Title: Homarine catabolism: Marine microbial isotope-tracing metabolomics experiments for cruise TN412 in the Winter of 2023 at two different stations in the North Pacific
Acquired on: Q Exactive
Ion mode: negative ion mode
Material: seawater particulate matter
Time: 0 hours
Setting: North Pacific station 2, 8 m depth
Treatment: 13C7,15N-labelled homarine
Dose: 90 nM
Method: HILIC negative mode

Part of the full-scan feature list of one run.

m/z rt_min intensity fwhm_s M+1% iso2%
78.966 9.60 5.4e4 12 - -
203.093 9.60 5.3e4 17 - -
306.678 9.61 3.9e5 39 - -
111.055 9.61 2.3e5 9 - -
158.046 9.61 7.7e4 11 - -
228.089 9.61 7.5e4 13 - -
215.010 9.61 6.8e4 39 - -
110.043 9.61 5.8e4 21 - -
80.954 9.61 5.6e4 7 - -
127.050 9.61 5.4e4 16 - -
310.675 9.61 5.0e4 10 - -
112.998 9.61 4.7e4 6 - -
292.691 9.66 2.1e5 9 - -
213.074 9.66 1.7e5 41 - -
173.083 9.66 1.6e5 15 - -
108.039 9.66 9.7e4 16 - -
174.067 9.66 9.0e4 16 - -
222.765 9.66 8.6e4 11 - -
158.072 9.66 6.7e4 24 - -
94.029 9.66 6.5e4 23 - -
122.071 9.66 5.3e4 16 - -
212.132 9.66 4.0e4 39 - -
256.236 9.68 4.6e4 43 - -
412.148 9.69 8.3e4 15 - -
77.968 9.69 4.6e4 9 - -
61.001 9.71 2.9e5 9 - -
147.067 9.71 2.5e5 7 - -
107.024 9.71 2.1e5 12 - -
148.961 9.71 1.9e5 7 - -
94.913 9.71 1.3e5 6 - -
89.013 9.71 1.0e5 20 - -
216.089 9.71 9.2e4 25 - -
135.067 9.71 7.7e4 21 - -
191.093 9.71 7.5e4 10 - -
143.107 9.71 6.7e4 8 - -
174.078 9.71 6.6e4 25 - -
95.060 9.71 5.1e4 9 - -
92.032 9.71 4.7e4 18 - -
103.998 9.71 4.6e4 45 - -
146.054 9.71 4.3e4 9 - -
115.075 9.73 1.7e5 177 - -
114.055 9.73 1.0e5 10 - -
129.091 9.73 4.9e4 37 - -
283.637 9.73 4.7e4 31 - -
69.008 9.76 1.2e5 23 - -
84.019 9.76 8.0e4 20 - -
138.030 9.76 5.2e4 12 - -
198.956 9.77 6.5e4 21 - -
246.930 9.77 4.9e4 19 - -
282.085 9.79 7.2e4 10 - -
169.098 9.79 6.0e4 19 - -
214.080 9.80 1.0e5 25 - -
211.912 9.80 4.9e4 22 - -
163.896 9.80 4.4e4 24 - -
116.928 9.82 7.7e4 21 - -
118.040 9.83 3.0e5 5 - -
75.993 9.83 2.6e5 36 - -
134.981 9.83 2.0e5 4 - -
148.961 9.83 1.9e5 4 - -
133.984 9.83 1.8e5 4 - -
190.974 9.83 1.4e5 5 - -
200.094 9.83 1.1e5 14 - -
180.958 9.83 1.1e5 23 - -
134.960 9.83 1.1e5 25 - -
119.024 9.83 1.1e5 5 - -
172.957 9.83 9.6e4 16 - -
133.040 9.83 8.8e4 21 - -
225.089 9.83 7.5e4 24 - -
192.972 9.83 6.2e4 6 - -
206.952 9.83 6.0e4 10 - -
179.057 9.83 5.8e4 3 - -
256.947 9.83 5.4e4 16 - -
191.975 9.83 5.2e4 6 - -
162.078 9.85 7.8e4 8 - -
176.082 9.85 5.5e4 7 - -
212.236 9.87 4.1e4 12 - -
156.942 9.88 7.8e4 21 - -
122.967 9.88 5.7e4 23 - -
172.976 9.90 8.1e4 24 - -
135.055 9.91 1.0e5 25 - -
238.949 9.91 6.0e4 23 - -
414.163 9.96 2.5e5 12 20 -
260.731 9.96 1.1e5 7 - -
262.728 9.96 7.1e4 7 - -
258.733 9.98 1.0e5 9 - -
214.783 9.99 1.0e5 12 - -
152.001 9.99 3.9e4 51 - -
218.778 10.01 5.3e4 8 - -
82.040 10.02 4.0e5 5 - -
68.013 10.02 4.0e5 7 - -
136.051 10.02 3.5e5 7 - -
66.008 10.02 2.9e5 5 - -
65.997 10.02 2.8e5 5 - -
110.035 10.02 2.5e5 4 - -
124.051 10.02 2.3e5 5 - -
108.019 10.02 1.6e5 5 - -
138.066 10.02 1.5e5 4 - -
120.019 10.02 8.9e4 5 - -
104.024 10.02 8.1e4 6 - -
96.911 10.02 7.9e4 3 - -
212.785 10.02 6.5e4 11 - -
113.035 10.02 6.3e4 38 - -
76.003 10.02 5.7e4 11 - -
61.027 10.02 5.5e4 12 - -
101.023 10.02 4.2e4 21 - -
164.082 10.02 4.1e4 16 - -
216.780 10.04 1.4e5 10 - -
61.005 10.04 5.3e4 13 - -
152.995 10.07 8.6e4 9 - -
135.970 10.08 4.1e4 18 - -
168.836 10.12 1.9e5 33 - -
98.966 10.13 2.9e5 6 - -
253.093 10.13 1.0e5 10 - -
214.081 10.13 1.0e5 28 - -
156.997 10.13 5.5e4 33 - -
182.930 10.15 1.0e5 17 - -
174.828 10.15 8.0e4 18 - -
180.066 10.15 6.8e4 17 - -
61.027 10.15 6.3e4 10 - -
152.947 10.15 5.1e4 12 - -
119.946 10.15 4.9e4 10 - -
76.958 10.15 4.9e4 36 - -
151.039 10.15 4.1e4 46 - -
170.833 10.16 3.0e5 29 - -
172.830 10.16 1.7e5 28 - -
136.891 10.16 1.0e5 41 - -
289.070 10.16 9.0e4 7 - -
150.950 10.16 6.2e4 27 - -
140.872 10.16 6.0e4 18 - -
124.051 10.18 2.2e5 6 - -
107.024 10.18 2.0e5 6 - -
65.997 10.18 2.0e5 6 - -
138.066 10.18 1.2e5 6 - -
111.019 10.18 1.2e5 5 - -
96.008 10.18 7.9e4 6 - -
84.019 10.18 7.7e4 8 - -
104.024 10.18 5.5e4 5 - -
162.078 10.18 5.5e4 5 - -
169.833 10.18 5.3e4 18 - -
210.078 10.18 4.5e4 12 - -
137.046 10.18 3.9e4 12 - -
162.838 10.19 4.1e5 4 - -
195.810 10.19 4.0e5 4 - -
131.035 10.19 3.4e5 7 - -
175.062 10.19 1.8e5 6 - -
186.078 10.19 1.6e5 6 - -
125.035 10.19 1.3e5 10 - -
134.071 10.19 1.3e5 5 - -
202.073 10.19 9.4e4 9 - -
138.030 10.19 5.6e4 12 - -
151.062 10.19 5.3e4 5 - -
110.024 10.19 4.6e4 24 - -
191.057 10.19 4.2e4 17 - -
228.089 10.19 4.1e4 14 - -
158.072 10.19 4.1e4 15 - -
134.894 10.22 2.6e5 55 - -
136.877 10.22 1.7e5 20 - -
135.894 10.22 4.0e4 54 - -
138.874 10.24 1.6e5 20 - -
187.097 10.24 1.1e5 7 - -
215.033 10.24 9.1e4 12 - -
162.842 10.24 5.4e4 23 - -
208.934 10.25 1.6e5 39 - -
156.911 10.25 8.2e4 9 - -
74.961 10.25 8.1e4 47 - -
184.927 10.25 4.8e4 30 - -
244.083 10.28 3.8e5 12 12 -
210.931 10.28 7.1e4 33 - -
176.836 10.31 9.6e4 17 - -
61.017 10.33 1.8e5 15 - -
212.948 10.33 1.2e5 11 - -
156.911 10.33 1.2e5 36 - -
101.060 10.33 8.8e4 39 - -
168.884 10.33 4.2e4 25 - -
162.838 10.34 4.3e5 4 - -
160.841 10.34 4.2e5 4 - -
92.959 10.34 3.7e5 20 - -
197.808 10.34 3.3e5 7 - -
195.811 10.34 2.3e5 6 - -
174.839 10.34 1.8e5 17 - -
132.867 10.34 6.8e4 40 - -
206.845 10.38 1.2e5 25 - -
91.021 10.38 1.0e5 15 - -
158.908 10.38 8.3e4 42 - -
214.081 10.38 8.2e4 14 - -
61.002 10.39 9.7e4 5 - -
214.945 10.39 7.2e4 15 - -
164.839 10.39 6.3e4 19 - -
61.036 10.41 4.9e4 29 - -
94.956 10.42 1.5e5 17 - -
184.062 10.42 5.3e4 7 - -
212.862 10.42 4.5e4 30 - -
170.881 10.42 4.2e4 17 - -
162.838 10.44 4.4e5 4 - -
197.807 10.44 3.9e5 6 - -
204.848 10.44 7.7e4 23 - -
214.080 10.44 7.4e4 19 - -
71.013 10.44 5.3e4 54 - -
227.810 10.44 4.1e4 15 - -
224.812 10.45 1.5e5 19 - -
